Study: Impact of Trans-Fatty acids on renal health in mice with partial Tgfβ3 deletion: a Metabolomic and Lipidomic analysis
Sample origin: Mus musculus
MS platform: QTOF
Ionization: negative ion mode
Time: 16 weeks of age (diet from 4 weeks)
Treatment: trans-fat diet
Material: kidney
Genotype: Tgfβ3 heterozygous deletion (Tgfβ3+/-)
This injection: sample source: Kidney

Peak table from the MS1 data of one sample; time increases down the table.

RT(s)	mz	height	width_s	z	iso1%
1481	233.945	8.5e2	9	-	-
1482	294.986	1.6e3	58	-	-
1482	170.871	9.7e2	19	-	-
1484	238.933	1.0e3	33	-	-
1484	96.939	1.0e3	12	-	-
1484	272.958	8.5e2	14	-	-
1486	322.888	1.3e3	31	-	-
1486	143.937	1.1e3	54	-	-
1486	532.017	9.3e2	9	-	-
1486	442.891	8.6e2	18	-	-
1488	188.946	9.5e2	12	-	-
1489	806.974	1.1e3	14	-	-
1489	119.946	9.0e2	25	-	-
1489	182.898	8.7e2	18	-	-
1490	327.184	9.9e2	12	-	-
1490	174.996	9.2e2	6	-	-
1491	204.941	2.6e3	84	-	-
1491	178.951	1.5e3	195	-	-
1491	294.182	8.8e2	35	-	-
1491	397.227	8.6e2	35	-	-
1491	105.014	8.6e2	13	-	-
1492	1001.799	1.1e3	25	1	79
1492	248.904	9.8e2	12	-	-
1492	760.961	9.3e2	22	-	-
1492	151.896	8.7e2	8	-	-
1492	260.913	8.5e2	8	-	-
1493	104.958	1.1e3	22	-	-
1493	139.892	9.8e2	62	-	-
1494	643.849	9.2e2	103	-	-
1494	375.843	8.8e2	90	-	-
1495	213.016	8.6e2	13	-	-
1496	576.973	9.4e2	170	-	-
1496	89.025	8.8e2	12	-	-
1497	200.940	1.1e3	163	-	-
1497	792.857	9.7e2	260	-	-
1498	57.951	1.6e3	95	-	-
1498	1194.922	9.0e2	18	-	-
1499	263.868	9.0e2	12	-	-
1500	262.912	8.8e2	14	-	-
1500	324.990	8.8e2	20	-	-
